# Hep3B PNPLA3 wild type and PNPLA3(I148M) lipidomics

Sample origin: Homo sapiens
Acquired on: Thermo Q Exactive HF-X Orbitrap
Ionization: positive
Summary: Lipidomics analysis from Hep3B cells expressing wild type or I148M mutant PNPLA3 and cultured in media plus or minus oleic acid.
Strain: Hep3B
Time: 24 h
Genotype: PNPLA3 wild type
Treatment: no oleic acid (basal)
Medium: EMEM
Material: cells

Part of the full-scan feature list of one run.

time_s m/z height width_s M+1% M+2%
53 217.1046 1.1e7 8 9 1
56 215.1254 7.3e6 7 10 -
57 273.1671 2.0e7 7 14 1
66 416.2145 2.9e7 10 - -
66 453.1670 1.1e7 9 - -
67 460.2688 1.1e8 10 28 5
69 432.2377 5.9e7 10 27 5
70 415.2111 1.1e8 10 - -
70 459.2486 2.7e7 10 28 6
70 437.1930 1.3e7 10 - -
70 488.2640 1.2e7 10 31 -
72 337.1043 7.2e6 9 19 3
75 244.2060 1.1e7 4 18 -
83 393.3290 2.1e7 6 54 -
84 304.2997 7.4e6 10 23 2
89 365.1358 8.6e6 10 - -
120 282.2790 9.3e6 7 19 2
120 300.2896 9.0e6 7 19 2
154 496.3393 2.4e8 10 27 5
154 518.3214 1.4e7 7 25 5
156 454.2924 3.1e7 6 24 4
161 464.3578 9.1e6 15 25 4
162 529.3989 1.6e8 11 29 5
162 528.3928 1.0e7 11 - -
162 551.3807 9.4e6 10 28 5
163 522.3553 3.1e7 12 29 6
164 487.3521 1.6e7 8 25 5
166 480.3083 1.0e7 8 27 4
191 510.3557 7.5e6 12 29 5
238 524.3709 2.1e8 12 30 6
238 546.3527 1.4e7 9 29 6
241 482.3240 3.4e7 6 26 4
324 702.6223 1.0e7 72 - -
343 391.2839 6.4e7 12 27 4
343 413.2659 4.9e7 12 26 4
343 803.5428 3.4e7 12 53 15
343 429.2399 1.9e7 12 26 6
343 454.2924 1.3e7 12 29 5
344 436.3416 7.7e6 15 28 -
371 701.6190 2.1e7 72 - -
